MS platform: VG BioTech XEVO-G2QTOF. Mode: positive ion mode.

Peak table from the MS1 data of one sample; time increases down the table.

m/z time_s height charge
182.961 477 1.9e2 -
158.986 477 1.1e2 -
186.981 477 1.9e2 -
182.987 477 1.2e2 -
182.983 478 1.2e2 -
224.166 478 2.5e2 -
190.955 478 1.8e2 -
169.977 478 1.9e2 -
281.245 479 3.5e2 -
113.017 479 1.9e2 -
130.969 479 1.6e2 -
157.999 479 1.2e2 -
141.979 479 1.8e2 -
199.174 479 1.2e2 -
211.167 479 1.1e2 -
279.226 479 2.0e2 -
153.127 479 1.9e2 -
149.926 479 1.6e2 -
110.020 481 3.0e2 -
94.043 481 2.2e2 -
156.990 481 1.7e2 -
141.985 481 1.2e2 -
147.935 481 1.4e2 -
149.930 481 1.6e2 -
295.227 481 1.5e2 -
223.988 481 1.4e2 -
186.977 482 2.0e2 -
188.956 482 1.7e2 -
148.061 482 1.7e2 -
186.986 482 1.4e2 -
90.507 482 3.4e2 -
295.221 482 1.4e2 -
223.994 483 1.8e2 -
113.016 483 3.0e2 -
199.166 483 1.4e2 -
213.179 483 1.1e2 -
163.038 483 2.8e2 -
147.929 483 1.7e2 -
165.982 484 1.2e2 -
224.163 484 2.6e2 -
130.050 484 1.8e2 -
156.994 484 1.5e2 -
239.203 484 1.3e2 -
128.951 484 1.6e2 -
251.202 484 1.5e2 -
131.532 484 1.7e2 -
151.035 484 1.6e2 -
153.129 485 1.6e2 -
186.982 485 1.6e2 -
281.249 485 3.4e2 -
141.983 485 2.1e2 -
547.210 485 1.6e2 -
279.241 485 1.5e2 -
114.015 485 1.4e2 -
171.148 485 1.2e2 -
295.220 485 1.2e2 -
90.503 485 3.8e2 -
295.225 485 2.9e2 -
213.188 486 1.5e2 -
129.128 486 2.6e2 -
169.977 486 1.8e2 -
148.059 486 1.5e2 -
156.990 486 1.9e2 -
102.032 486 1.7e2 -
186.986 486 1.5e2 -
142.122 487 1.4e2 -
223.990 487 1.4e2 -
94.045 487 1.6e2 -
128.949 487 1.3e2 -
355.101 487 1.1e2 -
195.991 488 1.7e2 -
148.065 488 1.2e2 -
223.983 488 1.4e2 -
113.015 488 1.8e2 -
151.034 488 1.8e2 -
199.170 488 1.5e2 -
171.150 489 1.2e2 -
281.250 489 3.5e2 -
141.982 489 1.6e2 -
90.506 489 3.9e2 -
335.192 489 1.7e2 -
149.929 489 3.0e2 -
91.502 489 2.4e2 -
253.214 489 1.5e2 -
195.995 489 1.3e2 -
163.034 490 1.5e2 -
281.243 491 3.8e2 -
224.163 491 3.0e2 -
153.129 492 1.6e2 -
188.957 492 1.6e2 -
102.035 492 1.5e2 -
158.001 492 1.3e2 -
279.226 492 1.7e2 -
130.051 492 2.4e2 -
148.056 492 1.6e2 -
269.209 492 1.4e2 -
149.925 492 1.1e2 -
325.237 493 1.4e2 -
190.958 493 1.3e2 -
188.959 493 2.1e2 -
